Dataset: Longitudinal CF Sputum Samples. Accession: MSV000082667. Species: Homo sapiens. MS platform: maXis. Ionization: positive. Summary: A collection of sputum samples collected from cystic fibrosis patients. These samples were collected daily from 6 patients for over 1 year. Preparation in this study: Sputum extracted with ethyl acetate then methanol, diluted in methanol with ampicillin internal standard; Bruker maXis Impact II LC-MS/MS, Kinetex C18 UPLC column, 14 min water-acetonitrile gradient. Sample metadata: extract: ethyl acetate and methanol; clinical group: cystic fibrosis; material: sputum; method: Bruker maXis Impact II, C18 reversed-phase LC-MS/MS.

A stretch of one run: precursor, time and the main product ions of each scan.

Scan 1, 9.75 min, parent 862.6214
(123.1138, 32), (127.0077, 40), (184.0728, 999), (185.0765, 131), (203.1807, 34), (264.2682, 34), (413.1889, 37), (801.5457, 71), (844.6199, 47), (858.6113, 51),
(859.5946, 37), (860.6147, 152), (860.6719, 39), (862.6342, 101)

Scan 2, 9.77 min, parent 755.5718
(184.0728, 999), (185.0761, 29), (361.2746, 73), (362.2747, 63), (363.2849, 24), (389.3037, 29), (392.2912, 26), (613.5485, 26), (752.5558, 22)

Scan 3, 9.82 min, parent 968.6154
(264.2676, 455), (265.2725, 54), (282.2771, 130), (495.2984, 469), (496.3055, 112), (497.3086, 51), (612.6071, 189), (628.6003, 86), (629.5942, 38), (630.6193, 999),
(631.6208, 165), (648.6268, 55), (954.7213, 269), (955.7202, 65)

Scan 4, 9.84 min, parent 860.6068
(184.0716, 999), (185.0740, 48), (250.2518, 41), (262.2524, 367), (263.2549, 53), (280.2628, 52), (500.4843, 72), (518.4913, 418), (519.4947, 134), (520.5004, 69),
(842.5943, 120), (843.5915, 39), (858.5997, 70), (860.6070, 49)

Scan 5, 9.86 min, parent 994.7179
(181.1198, 41), (184.0765, 44), (293.0929, 55), (313.1942, 43), (326.3145, 44), (333.2542, 41), (666.4902, 42), (725.5572, 58), (738.5231, 45), (780.5673, 42),
(782.5705, 48), (793.5844, 44), (806.5875, 42), (994.7184, 999)

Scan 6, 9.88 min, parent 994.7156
(265.2601, 37), (617.6365, 33), (656.6172, 55), (712.5266, 46), (725.5515, 41), (739.5497, 38), (780.5342, 61), (781.5507, 55), (792.5691, 51), (793.6060, 40),
(808.5554, 42), (810.5897, 30), (992.6870, 40), (994.7164, 999)

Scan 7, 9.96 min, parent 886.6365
(115.0720, 62), (173.1370, 65), (184.0731, 999), (185.0675, 130), (186.0779, 77), (209.1489, 67), (313.1803, 57), (339.2965, 65), (363.1991, 62), (476.2256, 61),
(485.2809, 64), (734.5616, 74), (806.5732, 61), (883.5930, 75)

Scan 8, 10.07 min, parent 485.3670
(140.1088, 112), (172.0797, 132), (263.0834, 369), (268.2948, 282), (283.2479, 102), (319.1477, 326), (326.2863, 672), (327.2910, 236), (336.3585, 108), (375.2072, 841),
(376.2056, 184), (382.3653, 114), (431.2677, 211), (485.3607, 999)

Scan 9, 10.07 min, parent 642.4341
(91.0525, 92), (104.0653, 83), (117.0729, 67), (119.0868, 999), (120.0877, 133), (135.0777, 226), (137.0584, 66), (179.1722, 72), (193.0575, 76), (317.1947, 85),
(325.1640, 61), (357.2631, 78), (362.8260, 89), (625.4027, 82)

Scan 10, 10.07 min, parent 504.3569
(113.0608, 39), (133.1000, 33), (225.0617, 45), (263.0805, 78), (319.1017, 37), (319.1474, 288), (320.1490, 112), (375.1627, 38), (375.2086, 999), (375.3042, 49),
(376.2115, 266), (431.2649, 320), (432.2722, 51), (487.3374, 75)

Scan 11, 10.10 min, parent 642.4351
(111.0413, 73), (111.0996, 86), (115.0387, 84), (119.0862, 999), (120.0902, 89), (129.0532, 69), (131.0722, 79), (173.0926, 74), (211.2080, 99), (237.1235, 78),
(238.1630, 68), (325.1634, 111), (393.3238, 71), (449.2827, 70)

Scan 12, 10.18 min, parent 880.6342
(137.0927, 46), (184.0725, 999), (185.0696, 50), (300.2972, 55), (301.3161, 54), (318.2981, 62), (538.5184, 305), (539.5013, 75), (556.5305, 701), (557.5344, 220),
(558.5380, 99), (698.5182, 53), (877.6820, 67), (878.6937, 69)
